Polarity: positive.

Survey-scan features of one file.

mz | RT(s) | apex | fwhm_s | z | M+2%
331.153 | 282 | 5.1e1 | 3 | - | -
546.104 | 282 | 1.0e1 | 3 | - | -
139.022 | 283 | 1.0e1 | 4 | - | -
110.014 | 283 | 1.0e1 | 4 | - | -
171.995 | 284 | 1.0e1 | 6 | - | -
169.978 | 285 | 1.2e1 | 4 | - | -
117.938 | 285 | 9.2e0 | 3 | - | -
169.982 | 287 | 1.5e1 | 5 | - | -
577.154 | 288 | 3.2e1 | 15 | - | -
111.986 | 288 | 1.8e1 | 7 | - | -
145.930 | 288 | 1.1e1 | 6 | - | -
111.019 | 288 | 4.7e1 | 49 | - | -
186.959 | 288 | 3.5e1 | 7 | - | -
139.026 | 288 | 9.1e0 | 3 | - | -
171.994 | 290 | 1.1e1 | 4 | - | -
375.005 | 290 | 3.8e1 | 2 | - | -
854.135 | 291 | 2.7e1 | 4 | - | -
856.159 | 292 | 2.5e1 | 4 | - | -
1535.343 | 292 | 1.9e1 | 3 | - | -
809.620 | 292 | 1.5e1 | 3 | - | -
812.658 | 292 | 1.3e1 | 4 | - | -
1564.343 | 292 | 3.9e1 | 3 | 1 | -
649.080 | 292 | 3.3e1 | 4 | - | -
1625.329 | 292 | 2.0e1 | 4 | - | -
111.981 | 292 | 1.4e1 | 5 | - | -
211.129 | 292 | 1.1e1 | 4 | - | -
177.054 | 293 | 4.2e1 | 6 | - | -
648.067 | 293 | 3.4e1 | 4 | - | -
809.155 | 293 | 2.2e1 | 3 | - | -
824.636 | 293 | 1.8e1 | 4 | - | -
405.081 | 293 | 1.5e1 | 4 | - | -
112.958 | 293 | 1.0e1 | 7 | - | -
1594.325 | 293 | 3.3e1 | 4 | - | -
797.665 | 293 | 3.1e1 | 3 | - | -
414.066 | 293 | 2.6e1 | 4 | - | -
1597.349 | 293 | 1.8e1 | 4 | - | -
625.175 | 294 | 1.1e1 | 6 | - | -
112.014 | 294 | 2.2e1 | 4 | - | -
169.978 | 294 | 1.4e1 | 7 | - | -
347.075 | 295 | 4.8e1 | 4 | - | -
